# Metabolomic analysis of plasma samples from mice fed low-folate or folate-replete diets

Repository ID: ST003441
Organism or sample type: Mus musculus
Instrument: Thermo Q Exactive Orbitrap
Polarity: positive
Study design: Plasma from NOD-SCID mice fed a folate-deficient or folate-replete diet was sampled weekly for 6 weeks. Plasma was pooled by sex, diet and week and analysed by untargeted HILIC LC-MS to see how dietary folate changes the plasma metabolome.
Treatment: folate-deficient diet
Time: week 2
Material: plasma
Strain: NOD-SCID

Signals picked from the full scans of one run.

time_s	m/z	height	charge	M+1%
401	154.044	1.3e5	-	-
401	456.184	1.3e5	-	-
401	219.175	1.2e5	-	-
402	196.072	9.3e5	-	-
402	199.064	3.7e5	-	-
402	212.013	2.9e5	-	-
402	878.605	2.7e5	-	-
402	877.603	1.7e5	-	-
402	131.053	1.3e5	-	-
403	266.075	9.0e5	-	-
403	166.086	7.8e5	-	-
403	172.061	5.4e5	-	-
403	103.955	4.1e5	-	-
403	186.076	3.9e5	-	-
403	215.094	3.7e5	-	-
403	519.116	3.7e5	-	-
403	878.438	3.4e5	-	-
403	359.145	2.4e5	-	-
403	84.620	1.8e5	-	-
403	217.107	1.7e5	-	-
403	126.091	1.0e5	-	-
404	455.180	7.6e5	-	-
404	212.085	7.3e5	-	-
404	211.069	7.1e5	-	-
404	204.087	6.7e5	-	-
404	228.134	4.8e5	-	-
404	212.110	2.7e5	-	-
404	129.066	2.3e5	-	-
404	498.137	1.8e5	-	-
404	143.082	1.4e5	-	-
404	170.118	1.1e5	-	-
404	331.002	9.7e4	-	-
404	89.618	9.5e4	-	-
405	212.106	6.3e5	-	-
405	322.187	5.8e5	-	-
405	614.180	4.3e5	-	-
405	140.047	3.5e5	-	-
405	150.113	3.0e5	-	-
405	182.067	1.9e5	-	-
405	87.175	1.5e5	-	-
405	828.644	1.4e5	-	-
405	109.076	1.2e5	-	-
407	118.123	1.2e6	-	-
407	119.016	8.3e5	-	-
407	90.091	7.1e5	-	-
407	244.079	5.1e5	-	-
407	84.396	2.9e5	-	-
407	134.060	1.7e5	-	-
407	161.092	1.7e5	-	-
407	834.758	1.6e5	-	-
407	190.107	1.6e5	-	-
407	147.984	1.3e5	-	-
407	303.155	1.2e5	-	-
407	168.066	1.0e5	-	-
408	95.060	1.1e6	-	-
408	157.084	3.1e5	-	-
408	134.081	2.6e5	-	-
408	315.166	2.2e5	-	-
408	224.113	2.0e5	-	-
408	84.620	1.9e5	-	-
408	136.043	1.5e5	-	-
408	327.116	1.1e5	-	-
409	618.181	7.0e5	-	-
409	383.217	6.7e5	-	-
409	139.055	5.6e5	-	-
409	139.058	3.3e5	-	-
409	769.408	2.4e5	-	-
409	86.951	1.9e5	-	-
409	774.597	1.9e5	-	-
409	261.121	1.8e5	-	-
409	152.082	1.6e5	-	-
409	136.037	1.5e5	-	-
409	380.173	9.9e4	-	-
410	405.199	2.4e5	-	-
410	113.107	2.0e5	-	-
410	319.136	1.8e5	-	-
410	193.095	1.6e5	-	-
410	353.160	1.5e5	-	-
410	480.160	1.5e5	-	-
411	198.087	8.6e5	-	-
411	212.087	6.3e5	-	-
411	354.156	5.7e5	-	-
411	172.116	4.0e5	-	-
411	306.137	3.4e5	-	-
411	367.150	3.2e5	-	-
411	359.112	2.7e5	-	-
411	729.869	2.1e5	-	-
411	285.080	2.0e5	-	-
411	227.064	1.9e5	-	-
411	364.053	1.6e5	-	-
411	176.114	1.4e5	-	-
411	119.126	1.3e5	-	-
411	447.347	1.3e5	-	-
411	213.113	1.1e5	-	-
411	148.061	1.1e5	-	-
412	286.076	8.0e5	-	-
412	291.031	6.0e5	-	-
412	754.217	4.2e5	1	44
412	400.244	3.0e5	-	-
412	243.997	1.8e5	-	-
